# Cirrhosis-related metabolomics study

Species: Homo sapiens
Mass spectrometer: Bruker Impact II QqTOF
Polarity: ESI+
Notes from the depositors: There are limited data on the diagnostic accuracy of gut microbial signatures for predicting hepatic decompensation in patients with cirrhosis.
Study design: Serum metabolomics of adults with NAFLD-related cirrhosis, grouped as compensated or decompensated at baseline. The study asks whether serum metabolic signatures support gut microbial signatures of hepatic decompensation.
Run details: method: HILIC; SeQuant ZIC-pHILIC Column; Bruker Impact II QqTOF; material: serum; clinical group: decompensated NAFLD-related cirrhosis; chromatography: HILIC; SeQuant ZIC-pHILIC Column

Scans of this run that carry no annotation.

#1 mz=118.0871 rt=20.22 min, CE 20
- VS (50-100%): 118.087

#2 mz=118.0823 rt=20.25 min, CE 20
- VS (50-100%): 118.087

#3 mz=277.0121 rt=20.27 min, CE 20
- VS (50-100%): 98.975
- S (15-50%): 116.985

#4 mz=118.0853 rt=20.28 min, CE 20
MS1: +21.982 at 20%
- VS (50-100%): 118.087

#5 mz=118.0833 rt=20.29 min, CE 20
- VS (50-100%): 118.087

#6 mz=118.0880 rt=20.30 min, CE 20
- VS (50-100%): 118.087

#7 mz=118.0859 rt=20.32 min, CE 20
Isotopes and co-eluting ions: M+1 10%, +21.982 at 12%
- VS (50-100%): 118.087

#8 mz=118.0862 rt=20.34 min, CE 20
- VS (50-100%): 118.085

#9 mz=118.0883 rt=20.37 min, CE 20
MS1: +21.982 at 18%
- VS (50-100%): 118.087

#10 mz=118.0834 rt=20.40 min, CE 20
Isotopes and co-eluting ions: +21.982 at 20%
- VS (50-100%): 118.086

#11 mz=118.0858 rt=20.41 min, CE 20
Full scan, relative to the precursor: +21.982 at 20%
- VS (50-100%): 118.086

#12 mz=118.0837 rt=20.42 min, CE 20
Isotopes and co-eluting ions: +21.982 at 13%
- VS (50-100%): 118.085

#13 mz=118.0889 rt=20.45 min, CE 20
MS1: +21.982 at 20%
- VS (50-100%): 118.086; 72.080

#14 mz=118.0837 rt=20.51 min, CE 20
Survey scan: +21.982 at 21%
- VS (50-100%): 118.086

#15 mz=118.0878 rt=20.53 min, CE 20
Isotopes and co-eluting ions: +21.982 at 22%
- VS (50-100%): 118.086

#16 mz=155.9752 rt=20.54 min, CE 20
- VS (50-100%): 98.975

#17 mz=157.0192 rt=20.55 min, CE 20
- VS (50-100%): 98.976
- S (15-50%): 116.987

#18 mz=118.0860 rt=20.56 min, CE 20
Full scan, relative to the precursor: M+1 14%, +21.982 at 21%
- VS (50-100%): 118.087

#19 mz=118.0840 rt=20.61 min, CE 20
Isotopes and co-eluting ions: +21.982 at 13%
- VS (50-100%): 118.087

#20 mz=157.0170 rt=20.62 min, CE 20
- VS (50-100%): 98.975

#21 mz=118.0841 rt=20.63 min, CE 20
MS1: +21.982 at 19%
- VS (50-100%): 118.086

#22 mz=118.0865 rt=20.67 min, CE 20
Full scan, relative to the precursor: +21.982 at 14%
- VS (50-100%): 118.087

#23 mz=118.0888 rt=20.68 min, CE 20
- VS (50-100%): 118.086

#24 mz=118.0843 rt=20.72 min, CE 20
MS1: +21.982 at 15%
- VS (50-100%): 118.086

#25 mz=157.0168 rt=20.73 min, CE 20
- VS (50-100%): 98.976

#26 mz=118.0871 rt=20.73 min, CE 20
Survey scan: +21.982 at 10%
- VS (50-100%): 118.086

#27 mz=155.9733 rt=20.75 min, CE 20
- VS (50-100%): 98.975

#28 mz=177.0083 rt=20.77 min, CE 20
- VS (50-100%): 118.086

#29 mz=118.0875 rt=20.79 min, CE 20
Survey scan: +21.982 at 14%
- VS (50-100%): 118.087

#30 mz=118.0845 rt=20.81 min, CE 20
- VS (50-100%): 118.086

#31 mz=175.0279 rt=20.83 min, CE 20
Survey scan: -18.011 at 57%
- VS (50-100%): 118.087

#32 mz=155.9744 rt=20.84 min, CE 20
- VS (50-100%): 98.975

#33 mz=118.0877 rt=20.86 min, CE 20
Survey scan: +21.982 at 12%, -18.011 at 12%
- VS (50-100%): 118.086

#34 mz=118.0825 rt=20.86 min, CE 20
- VS (50-100%): 118.086

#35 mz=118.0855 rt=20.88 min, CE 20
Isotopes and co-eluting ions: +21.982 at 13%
- VS (50-100%): 118.086

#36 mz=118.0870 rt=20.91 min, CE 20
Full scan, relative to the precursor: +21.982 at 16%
- VS (50-100%): 118.086

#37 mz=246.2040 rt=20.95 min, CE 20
- VS (50-100%): 246.205

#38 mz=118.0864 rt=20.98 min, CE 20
- VS (50-100%): 118.086

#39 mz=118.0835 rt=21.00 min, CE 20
- VS (50-100%): 118.086

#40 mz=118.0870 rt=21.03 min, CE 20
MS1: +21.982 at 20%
- VS (50-100%): 118.086

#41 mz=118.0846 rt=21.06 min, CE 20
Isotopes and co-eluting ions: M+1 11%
- VS (50-100%): 118.086
- S (15-50%): 72.081

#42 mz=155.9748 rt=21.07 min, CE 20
- VS (50-100%): 98.975

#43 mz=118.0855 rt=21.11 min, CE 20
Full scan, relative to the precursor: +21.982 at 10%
- VS (50-100%): 118.087

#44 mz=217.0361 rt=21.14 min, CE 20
- VS (50-100%): 116.986; 98.975

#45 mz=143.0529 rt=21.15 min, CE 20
- VS (50-100%): 83.021

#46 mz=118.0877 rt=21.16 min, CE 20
- VS (50-100%): 118.087

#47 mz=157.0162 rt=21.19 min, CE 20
- VS (50-100%): 98.975

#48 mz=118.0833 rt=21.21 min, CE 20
- VS (50-100%): 118.086

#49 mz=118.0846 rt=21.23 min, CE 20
- VS (50-100%): 118.085

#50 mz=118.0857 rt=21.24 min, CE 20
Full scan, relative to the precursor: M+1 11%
- VS (50-100%): 118.086

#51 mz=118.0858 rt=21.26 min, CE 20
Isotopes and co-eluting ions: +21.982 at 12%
- VS (50-100%): 118.086

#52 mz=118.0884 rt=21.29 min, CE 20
- VS (50-100%): 118.086

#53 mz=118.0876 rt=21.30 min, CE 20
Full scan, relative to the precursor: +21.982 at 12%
- VS (50-100%): 118.087

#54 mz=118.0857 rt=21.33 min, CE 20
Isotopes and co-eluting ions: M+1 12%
- VS (50-100%): 118.086

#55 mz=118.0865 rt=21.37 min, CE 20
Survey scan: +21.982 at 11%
- VS (50-100%): 118.087

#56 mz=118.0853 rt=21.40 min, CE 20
- VS (50-100%): 118.086

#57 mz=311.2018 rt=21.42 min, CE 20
- VS (50-100%): 311.205

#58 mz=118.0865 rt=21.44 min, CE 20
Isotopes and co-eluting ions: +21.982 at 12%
- VS (50-100%): 118.086

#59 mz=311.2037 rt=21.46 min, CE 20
- VS (50-100%): 311.201

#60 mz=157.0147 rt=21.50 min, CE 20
- VS (50-100%): 98.976

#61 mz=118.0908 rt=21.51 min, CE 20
- VS (50-100%): 118.086

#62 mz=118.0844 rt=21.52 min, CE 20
- VS (50-100%): 118.086

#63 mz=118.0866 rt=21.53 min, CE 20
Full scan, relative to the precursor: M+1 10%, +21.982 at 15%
- VS (50-100%): 118.087

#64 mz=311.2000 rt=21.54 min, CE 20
- VS (50-100%): 311.197

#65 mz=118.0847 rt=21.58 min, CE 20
- VS (50-100%): 118.086

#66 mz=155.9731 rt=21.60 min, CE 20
- VS (50-100%): 98.976

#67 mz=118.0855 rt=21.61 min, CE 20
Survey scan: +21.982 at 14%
- VS (50-100%): 118.086

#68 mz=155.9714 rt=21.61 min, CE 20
- VS (50-100%): 98.976

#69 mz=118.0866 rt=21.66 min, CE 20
- VS (50-100%): 118.086

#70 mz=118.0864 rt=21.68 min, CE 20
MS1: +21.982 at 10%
- VS (50-100%): 118.086

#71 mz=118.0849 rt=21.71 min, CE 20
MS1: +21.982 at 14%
- VS (50-100%): 118.086

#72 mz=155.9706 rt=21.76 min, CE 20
- VS (50-100%): 98.976

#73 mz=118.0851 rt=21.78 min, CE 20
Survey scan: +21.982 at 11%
- VS (50-100%): 118.086

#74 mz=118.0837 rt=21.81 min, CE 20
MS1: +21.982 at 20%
- VS (50-100%): 118.085

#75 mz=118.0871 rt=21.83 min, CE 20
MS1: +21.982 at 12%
- VS (50-100%): 118.086

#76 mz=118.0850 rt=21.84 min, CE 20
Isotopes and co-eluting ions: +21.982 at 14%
- VS (50-100%): 118.085

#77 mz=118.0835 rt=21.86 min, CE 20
- VS (50-100%): 118.086

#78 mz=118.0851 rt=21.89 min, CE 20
- VS (50-100%): 118.086

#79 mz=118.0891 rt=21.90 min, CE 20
- VS (50-100%): 118.086

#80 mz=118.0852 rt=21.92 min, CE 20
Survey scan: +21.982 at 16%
- VS (50-100%): 118.086

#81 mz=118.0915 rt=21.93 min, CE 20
- VS (50-100%): 118.086

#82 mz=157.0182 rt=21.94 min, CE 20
- VS (50-100%): 98.975

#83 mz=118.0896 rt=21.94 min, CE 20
- VS (50-100%): 118.086

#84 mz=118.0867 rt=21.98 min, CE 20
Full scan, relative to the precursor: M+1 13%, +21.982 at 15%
- VS (50-100%): 118.085

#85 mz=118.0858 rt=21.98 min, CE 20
- VS (50-100%): 118.087

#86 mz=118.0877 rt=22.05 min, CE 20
- VS (50-100%): 118.087

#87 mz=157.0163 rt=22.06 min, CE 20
- VS (50-100%): 98.975

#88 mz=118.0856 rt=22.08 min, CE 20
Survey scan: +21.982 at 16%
- VS (50-100%): 118.086

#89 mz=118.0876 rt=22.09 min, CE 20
- VS (50-100%): 118.086

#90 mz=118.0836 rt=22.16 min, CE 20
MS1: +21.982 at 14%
- VS (50-100%): 118.086

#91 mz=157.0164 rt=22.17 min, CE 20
- VS (50-100%): 98.975
